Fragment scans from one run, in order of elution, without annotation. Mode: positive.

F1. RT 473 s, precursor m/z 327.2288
327.225 = 100
325.314 = 22
289.154 = 20
285.278 = 27
281.919 = 31
268.306 = 26
268.270 = 22
266.254 = 26
229.776 = 31
199.169 = 20

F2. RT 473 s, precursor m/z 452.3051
452.301 = 100
450.240 = 12
449.362 = 9
382.299 = 10
335.851 = 13
327.218 = 13
284.848 = 11
244.127 = 14
184.890 = 13
182.894 = 11

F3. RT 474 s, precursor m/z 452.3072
452.303 = 100
412.295 = 17
290.698 = 19
288.157 = 19
277.207 = 15
233.074 = 13
230.984 = 16
228.740 = 16
184.884 = 13
85.098 = 18

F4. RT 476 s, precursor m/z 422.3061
422.302 = 100
419.344 = 26
386.272 = 41
380.249 = 32
350.336 = 24
339.216 = 27
314.871 = 24
288.914 = 29
228.019 = 24
168.113 = 23

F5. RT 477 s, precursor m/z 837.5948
837.590 = 100
825.226 = 16
809.283 = 17
782.931 = 17
767.498 = 11
396.213 = 12
381.301 = 11
362.931 = 11
361.317 = 11
322.212 = 12

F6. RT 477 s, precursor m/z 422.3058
422.302 = 100
420.294 = 29
401.743 = 24
376.316 = 29
354.357 = 29
331.271 = 28
294.171 = 24
288.911 = 27
281.829 = 23
195.170 = 28

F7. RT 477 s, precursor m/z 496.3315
496.334 = 100
494.566 = 29
494.376 = 40
494.304 = 29
485.843 = 30
470.785 = 28
460.788 = 28
158.958 = 31
135.054 = 29
97.104 = 35

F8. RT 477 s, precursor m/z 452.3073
452.307 = 100
450.321 = 59
441.342 = 29
382.346 = 38
301.209 = 28
250.199 = 30
191.069 = 29
176.929 = 30
151.096 = 28
90.975 = 36

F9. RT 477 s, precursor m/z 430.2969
428.318 = 68
338.337 = 59
336.333 = 57
301.137 = 59
226.948 = 100
184.168 = 58
158.964 = 57
156.998 = 57
154.979 = 69
153.098 = 61

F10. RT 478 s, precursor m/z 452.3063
452.303 = 100
450.421 = 23
430.813 = 18
383.315 = 18
382.303 = 21
381.293 = 22
359.244 = 14
358.306 = 15
327.222 = 18
223.147 = 24

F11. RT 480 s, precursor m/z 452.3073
452.305 = 100
450.321 = 53
445.378 = 42
412.267 = 26
316.220 = 27
214.143 = 31
199.020 = 24
142.827 = 31
111.113 = 26
96.094 = 30

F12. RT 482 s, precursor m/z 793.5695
793.570 = 100
790.856 = 8
778.948 = 8
748.130 = 5
708.305 = 5
407.337 = 15
406.333 = 21
365.169 = 6
360.326 = 10
133.085 = 5

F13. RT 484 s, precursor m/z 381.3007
381.297 = 65
338.340 = 100
321.349 = 16
321.322 = 27
296.283 = 14
181.152 = 16
170.157 = 33
167.179 = 17
156.136 = 16
107.083 = 15

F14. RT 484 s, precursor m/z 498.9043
497.308 = 72
386.237 = 88
362.933 = 71
354.098 = 71
250.180 = 67
228.957 = 100
226.947 = 79
182.897 = 76
158.962 = 78
90.978 = 76

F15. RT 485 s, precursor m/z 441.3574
441.353 = 100
423.345 = 5
423.251 = 4
412.368 = 5
405.074 = 4
328.233 = 4
242.917 = 4
184.998 = 4
183.174 = 4
145.101 = 4

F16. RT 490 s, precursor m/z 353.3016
353.300 = 100
351.341 = 19
338.345 = 21
332.301 = 19
331.298 = 25
301.271 = 17
252.839 = 16
131.085 = 21
111.065 = 19
75.024 = 16

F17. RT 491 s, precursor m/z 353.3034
353.304 = 100
351.346 = 12
350.319 = 12
331.302 = 39
222.906 = 10
135.082 = 12
128.105 = 12
121.067 = 16
95.091 = 16
95.013 = 10

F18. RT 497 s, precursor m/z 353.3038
353.300 = 100
351.356 = 19
332.305 = 13
323.236 = 13
313.284 = 36
311.119 = 14
307.268 = 14
226.947 = 13
117.071 = 11
89.021 = 16

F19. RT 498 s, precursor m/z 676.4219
672.922 = 7
672.437 = 7
653.919 = 8
643.924 = 10
643.422 = 36
642.926 = 86
642.526 = 10
642.423 = 100
380.276 = 5
325.992 = 6

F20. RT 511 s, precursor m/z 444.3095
444.310 = 100
442.354 = 11
442.308 = 12
420.217 = 16
412.983 = 14
381.779 = 12
308.897 = 15
242.921 = 11
211.130 = 13
161.160 = 15

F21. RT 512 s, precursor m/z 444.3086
444.307 = 100
441.362 = 11
401.285 = 9
235.134 = 14
234.220 = 11
181.174 = 14
177.114 = 8
158.964 = 15
145.104 = 9
133.087 = 14

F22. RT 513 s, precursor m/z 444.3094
442.332 = 77
416.384 = 100
399.243 = 58
343.143 = 69
318.197 = 100
242.929 = 81
226.948 = 69
180.984 = 75
174.943 = 96
133.083 = 92

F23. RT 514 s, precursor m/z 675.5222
675.518 = 100
671.951 = 27
650.072 = 37
459.798 = 28
406.926 = 33
346.123 = 26
339.110 = 28
321.241 = 28
226.957 = 27
200.946 = 27

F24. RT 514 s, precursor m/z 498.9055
496.822 = 46
496.326 = 91
490.487 = 43
467.334 = 43
466.829 = 83
430.907 = 71
340.210 = 44
336.256 = 43
226.953 = 92
158.964 = 100

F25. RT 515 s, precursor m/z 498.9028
497.329 = 31
496.313 = 65
495.305 = 35
467.323 = 49
466.822 = 80
466.318 = 93
466.222 = 29
226.953 = 100
158.970 = 82
90.973 = 26

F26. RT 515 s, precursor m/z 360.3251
360.320 = 100
358.329 = 16
266.796 = 19
261.026 = 22
245.076 = 13
226.950 = 53
225.784 = 17
158.960 = 21
121.106 = 18
90.976 = 41

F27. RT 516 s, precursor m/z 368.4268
368.424 = 100
350.340 = 9
350.310 = 12
350.105 = 14
321.338 = 9
301.137 = 4
283.052 = 9
268.271 = 14
240.200 = 15
184.890 = 16

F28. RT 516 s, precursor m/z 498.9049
496.320 = 50
474.807 = 31
467.322 = 38
466.820 = 62
466.318 = 48
430.914 = 31
387.258 = 31
363.175 = 35
226.955 = 100
158.962 = 48

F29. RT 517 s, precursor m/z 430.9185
429.181 = 22
388.351 = 32
311.289 = 30
226.950 = 100
188.108 = 38
183.880 = 34
159.965 = 39
158.962 = 36
90.978 = 40
83.087 = 47

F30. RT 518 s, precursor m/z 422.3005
422.295 = 100
420.306 = 40
376.319 = 34
349.324 = 30
321.135 = 29
307.260 = 35
261.164 = 26
226.947 = 45
216.922 = 40
196.972 = 43

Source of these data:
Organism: Homo sapiens
Instrument: maXis
Run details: method: C18 reverse phase, ESI positive, maXis; clinical group: healthy; extract: ethanol-water (1:1); material: hand skin swab
Title: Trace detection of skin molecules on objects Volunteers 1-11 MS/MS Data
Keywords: proteomics
